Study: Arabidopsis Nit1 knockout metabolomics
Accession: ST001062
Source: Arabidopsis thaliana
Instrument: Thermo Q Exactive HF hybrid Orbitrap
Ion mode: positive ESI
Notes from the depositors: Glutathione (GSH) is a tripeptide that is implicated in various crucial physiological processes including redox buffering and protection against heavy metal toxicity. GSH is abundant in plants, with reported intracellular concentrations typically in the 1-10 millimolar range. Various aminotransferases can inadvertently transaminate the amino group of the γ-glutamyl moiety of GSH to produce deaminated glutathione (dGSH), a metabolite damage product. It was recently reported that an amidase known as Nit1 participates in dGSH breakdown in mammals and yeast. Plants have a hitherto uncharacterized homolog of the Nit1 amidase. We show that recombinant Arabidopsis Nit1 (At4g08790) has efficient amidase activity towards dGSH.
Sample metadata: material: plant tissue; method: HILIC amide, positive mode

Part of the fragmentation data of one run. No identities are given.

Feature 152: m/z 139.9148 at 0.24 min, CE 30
51.625 = 786
63.961 = 836
68.902 = 999
70.058 = 925
97.783 = 964
104.421 = 888

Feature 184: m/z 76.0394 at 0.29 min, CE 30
52.615 = 498
58.065 = 546
76.039 = 999

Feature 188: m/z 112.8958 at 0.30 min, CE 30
70.065 = 465
75.889 = 397
112.896 = 999

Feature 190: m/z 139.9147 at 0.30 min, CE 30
57.340 = 889
91.557 = 983
130.624 = 999

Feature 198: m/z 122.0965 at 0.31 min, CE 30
79.054 = 14
122.097 = 999

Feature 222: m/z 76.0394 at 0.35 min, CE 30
53.151 = 622
58.065 = 681
76.039 = 999

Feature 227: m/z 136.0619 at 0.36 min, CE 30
111.031 = 29
136.062 = 999

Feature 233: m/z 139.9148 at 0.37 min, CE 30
60.681 = 889
66.635 = 809
66.696 = 913
67.560 = 809
86.845 = 867
90.098 = 999
93.740 = 910

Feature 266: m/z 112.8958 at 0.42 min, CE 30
54.992 = 231
96.044 = 300
112.896 = 999

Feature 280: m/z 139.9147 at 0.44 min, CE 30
62.369 = 841
67.235 = 844
69.929 = 843
83.009 = 823
98.296 = 999
130.711 = 859

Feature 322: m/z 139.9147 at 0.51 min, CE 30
57.411 = 807
62.427 = 906
116.972 = 999

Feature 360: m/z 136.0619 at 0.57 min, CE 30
133.169 = 26
136.062 = 999

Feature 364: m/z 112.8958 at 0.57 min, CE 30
70.002 = 473
70.065 = 900
81.949 = 519
112.895 = 999

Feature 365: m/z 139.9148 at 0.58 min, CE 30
54.895 = 956
56.988 = 952
57.027 = 905
59.012 = 911
66.882 = 966
88.991 = 977
90.888 = 917
133.105 = 999
133.116 = 944
137.103 = 900

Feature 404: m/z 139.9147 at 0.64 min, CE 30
60.857 = 999

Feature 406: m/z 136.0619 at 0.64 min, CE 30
55.927 = 23
136.062 = 999

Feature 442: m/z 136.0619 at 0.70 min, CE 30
92.047 = 25
136.062 = 999

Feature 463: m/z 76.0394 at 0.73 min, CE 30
73.462 = 999

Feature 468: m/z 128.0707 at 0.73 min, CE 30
76.893 = 180
82.065 = 908
100.075 = 367
110.060 = 240
128.071 = 999

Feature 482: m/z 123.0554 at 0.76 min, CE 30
80.050 = 66
123.055 = 999

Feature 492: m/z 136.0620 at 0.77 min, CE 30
89.899 = 24
136.062 = 999

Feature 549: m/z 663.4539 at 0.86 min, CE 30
55.027 = 31
57.070 = 123
307.108 = 14
327.078 = 129
383.140 = 381
439.203 = 678
495.266 = 999
551.328 = 414
607.391 = 305
663.454 = 109

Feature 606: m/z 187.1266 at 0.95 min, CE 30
55.055 = 20
59.990 = 18
83.086 = 203
88.022 = 999
105.048 = 44
142.069 = 47
170.118 = 29
187.127 = 814

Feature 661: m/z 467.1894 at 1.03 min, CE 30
65.006 = 14
69.070 = 114
111.117 = 15
114.037 = 29
136.112 = 13
137.120 = 32
154.123 = 16
161.100 = 30
170.100 = 258
234.098 = 999

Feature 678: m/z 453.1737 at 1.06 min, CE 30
55.055 = 37
69.070 = 96
97.101 = 32
150.921 = 27
156.084 = 183
161.100 = 42
170.100 = 215
220.083 = 574
234.098 = 999
453.167 = 116

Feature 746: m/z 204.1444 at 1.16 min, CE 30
51.034 = 10
51.037 = 6
116.109 = 5
144.104 = 135
204.144 = 999

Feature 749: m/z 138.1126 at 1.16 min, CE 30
52.542 = 999

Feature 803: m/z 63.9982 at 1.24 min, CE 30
50.376 = 812
52.380 = 874
55.434 = 913
55.845 = 795
56.076 = 904
57.380 = 956
59.751 = 808
59.980 = 999
61.534 = 915
61.833 = 834

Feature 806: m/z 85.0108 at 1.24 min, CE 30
57.053 = 10
85.011 = 999

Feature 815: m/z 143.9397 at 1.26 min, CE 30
98.060 = 999
